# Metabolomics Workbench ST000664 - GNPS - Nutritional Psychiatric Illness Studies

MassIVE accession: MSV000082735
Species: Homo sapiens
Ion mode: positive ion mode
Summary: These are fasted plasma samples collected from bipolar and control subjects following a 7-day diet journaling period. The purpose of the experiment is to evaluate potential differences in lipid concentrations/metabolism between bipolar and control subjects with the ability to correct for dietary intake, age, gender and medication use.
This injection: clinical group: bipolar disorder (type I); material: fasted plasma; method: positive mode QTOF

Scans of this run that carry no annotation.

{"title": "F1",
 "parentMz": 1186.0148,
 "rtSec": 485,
 "msms": {"591.494": 40, "617.511": 100, "1186.020": 34}}

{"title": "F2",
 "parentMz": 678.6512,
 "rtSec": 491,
 "msms": {"59.062": 13, "184.079": 1, "573.484": 6, "580.525": 1, "580.559": 3, "584.555": 3, "598.494": 1, "602.586": 9, "678.652": 100}}

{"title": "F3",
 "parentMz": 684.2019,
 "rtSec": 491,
 "msms": {"73.050": 1, "147.062": 1, "207.032": 3, "221.086": 5, "225.045": 1, "266.994": 1, "267.010": 1, "281.051": 5, "295.109": 1, "324.996": 1, "341.019": 15, "355.071": 11, "359.022": 1, "400.980": 1, "415.034": 1, "429.088": 26, "445.125": 1, "475.007": 1, "489.047": 2, "489.074": 1, "684.203": 100}}

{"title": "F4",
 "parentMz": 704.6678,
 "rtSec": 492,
 "msms": {"59.062": 11, "184.070": 6, "185.069": 2, "264.269": 1, "313.270": 1, "510.328": 1, "619.525": 1, "628.590": 5, "646.599": 2, "704.668": 100}}

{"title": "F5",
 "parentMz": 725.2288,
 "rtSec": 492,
 "msms": {"59.062": 16, "59.072": 3, "195.035": 7, "232.980": 8, "324.899": 10, "425.336": 15, "426.996": 15, "427.014": 54, "453.364": 2, "531.233": 4, "603.014": 18, "603.052": 7, "620.999": 4, "621.043": 60, "643.528": 26, "643.562": 5, "664.981": 7, "666.480": 7, "708.528": 9, "725.231": 100}}

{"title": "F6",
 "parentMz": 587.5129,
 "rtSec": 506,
 "msms": {"59.063": 43, "59.086": 2, "116.964": 1, "195.036": 18, "196.039": 6, "197.043": 1, "217.021": 5, "253.091": 3, "313.269": 2, "314.271": 2, "314.284": 1, "393.031": 2, "393.302": 7, "420.321": 4, "552.499": 1, "552.512": 8, "570.454": 1, "587.513": 100}}

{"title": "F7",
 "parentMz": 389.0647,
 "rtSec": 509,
 "msms": {"116.968": 28, "134.979": 3, "195.037": 100, "371.057": 19, "389.067": 6}}

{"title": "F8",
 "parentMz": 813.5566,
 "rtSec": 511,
 "msms": {"184.073": 25, "217.018": 63, "619.527": 100, "795.687": 6, "813.556": 89}}

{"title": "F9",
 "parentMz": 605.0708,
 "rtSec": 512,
 "msms": {"217.019": 100, "264.269": 11, "411.045": 100, "587.078": 3, "605.079": 11}}

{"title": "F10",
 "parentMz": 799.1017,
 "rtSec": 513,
 "msms": {"217.018": 53, "393.034": 3, "411.047": 100, "587.065": 4, "605.077": 32, "799.106": 17}}

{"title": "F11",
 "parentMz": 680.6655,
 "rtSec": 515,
 "msms": {"59.063": 12, "381.301": 2, "383.316": 8, "407.315": 9, "439.208": 4, "495.266": 11, "551.332": 15, "575.500": 11, "603.044": 1, "604.612": 2, "607.393": 18, "620.533": 1, "621.044": 1, "663.453": 55, "680.666": 100}}

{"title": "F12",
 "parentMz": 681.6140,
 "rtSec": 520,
 "msms": {"59.063": 22, "384.321": 2, "407.320": 1, "440.206": 2, "495.249": 1, "495.269": 2, "496.266": 5, "551.326": 4, "552.331": 9, "576.488": 1, "608.392": 11, "618.627": 2, "623.387": 2, "664.457": 44, "681.613": 100}}

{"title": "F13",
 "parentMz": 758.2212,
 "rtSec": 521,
 "msms": {"147.063": 1, "149.046": 1, "184.073": 7, "207.033": 1, "221.084": 3, "267.002": 1, "281.051": 14, "295.104": 1, "299.062": 2, "326.970": 1, "341.017": 7, "355.071": 5, "415.039": 5, "429.089": 8, "475.002": 1, "503.107": 13, "741.212": 1, "755.792": 1, "758.224": 100}}

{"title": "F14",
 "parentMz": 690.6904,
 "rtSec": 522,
 "msms": {"59.063": 100, "369.352": 61, "393.340": 5, "399.329": 9, "417.332": 5, "575.500": 12, "614.614": 7, "632.618": 6, "632.638": 7, "655.571": 10, "673.493": 6, "688.420": 7}}

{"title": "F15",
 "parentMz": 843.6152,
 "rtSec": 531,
 "msms": {"59.062": 5, "184.073": 3, "217.018": 14, "218.020": 4, "218.937": 1, "219.023": 1, "259.069": 1, "441.160": 1, "647.560": 4, "648.561": 8, "649.565": 20, "663.528": 1, "721.476": 1, "723.551": 3, "739.556": 1, "747.515": 1, "781.430": 1, "781.508": 1, "783.410": 1, "783.438": 1, "783.477": 2, "783.522": 1, "783.561": 1, "783.584": 1, "783.618": 1, "785.572": 1, "785.606": 2, "843.607": 100}}

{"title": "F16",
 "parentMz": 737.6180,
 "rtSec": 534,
 "msms": {"59.064": 2, "96.094": 2, "112.052": 1, "184.079": 2, "195.991": 7, "338.210": 5, "431.283": 28, "432.280": 16, "450.299": 7, "579.537": 8, "638.658": 9, "647.529": 7, "702.555": 28, "702.591": 5, "720.571": 2, "735.217": 5, "737.628": 100}}

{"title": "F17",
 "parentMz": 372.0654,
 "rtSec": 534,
 "msms": {"60.060": 4, "116.968": 24, "195.027": 6, "195.038": 25, "196.038": 39, "268.949": 7, "268.959": 4, "330.014": 15, "355.117": 48, "355.214": 3, "355.322": 5, "372.061": 100}}

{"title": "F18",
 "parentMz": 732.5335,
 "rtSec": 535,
 "msms": {"184.078": 3, "403.284": 2, "647.557": 100, "648.564": 2, "650.550": 2, "650.579": 9, "669.541": 4, "670.542": 19, "732.542": 70}}

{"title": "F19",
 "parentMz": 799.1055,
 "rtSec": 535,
 "msms": {"217.019": 61, "393.040": 4, "411.046": 100, "587.058": 5, "605.075": 30, "799.103": 19}}

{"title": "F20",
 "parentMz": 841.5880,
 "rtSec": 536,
 "msms": {"217.018": 56, "647.558": 100, "841.588": 73}}

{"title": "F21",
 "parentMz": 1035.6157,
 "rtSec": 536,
 "msms": {"217.018": 38, "310.306": 2, "411.048": 100, "647.561": 14, "841.575": 6, "841.597": 12, "1018.824": 2}}

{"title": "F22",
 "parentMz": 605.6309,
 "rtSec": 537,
 "msms": {"195.041": 9, "217.019": 73, "227.135": 3, "265.292": 7, "411.046": 100, "412.048": 9}}

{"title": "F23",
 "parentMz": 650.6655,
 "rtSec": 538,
 "msms": {"252.270": 5, "264.270": 47, "282.280": 8, "602.624": 3, "614.624": 12, "632.635": 100}}

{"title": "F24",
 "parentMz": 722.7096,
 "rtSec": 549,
 "msms": {"59.063": 11, "369.353": 2, "451.215": 2, "452.223": 2, "575.501": 1, "579.358": 1, "581.540": 1, "607.560": 6, "646.639": 6, "663.502": 1, "663.544": 1, "664.650": 1, "704.692": 4, "704.730": 1, "705.506": 14, "705.534": 1, "722.713": 100}}

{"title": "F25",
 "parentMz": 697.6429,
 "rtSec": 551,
 "msms": {"57.074": 1, "59.063": 15, "312.298": 3, "339.291": 2, "339.304": 3, "370.350": 4, "397.319": 1, "503.387": 1, "559.398": 1, "564.527": 3, "575.806": 1, "580.539": 7, "580.550": 2, "581.537": 3, "582.541": 26, "592.526": 4, "652.678": 7, "654.880": 1, "662.592": 4, "679.681": 3, "680.592": 4, "697.634": 100}}

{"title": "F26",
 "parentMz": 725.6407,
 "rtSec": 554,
 "msms": {"59.063": 14, "542.492": 2, "666.486": 2, "708.641": 1, "725.640": 100}}

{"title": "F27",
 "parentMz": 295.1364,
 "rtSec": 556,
 "msms": {"116.968": 47, "134.978": 6, "152.990": 3, "195.036": 82, "237.083": 100, "295.136": 4}}

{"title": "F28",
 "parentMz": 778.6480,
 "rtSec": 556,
 "msms": {"193.017": 3, "209.012": 4, "221.049": 18, "237.043": 9, "239.059": 2, "419.245": 3, "461.301": 3, "473.332": 27, "479.303": 3, "489.325": 3, "491.342": 14, "507.336": 2, "696.597": 6, "701.568": 3, "713.573": 2, "725.607": 7, "731.577": 5, "743.623": 100, "760.649": 2, "761.629": 23}}

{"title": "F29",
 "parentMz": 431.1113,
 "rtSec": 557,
 "msms": {"116.968": 16, "134.980": 3, "195.036": 66, "237.083": 100, "431.110": 7}}

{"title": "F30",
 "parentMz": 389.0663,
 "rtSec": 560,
 "msms": {"116.968": 29, "134.977": 4, "195.036": 100, "371.055": 19, "389.064": 8}}
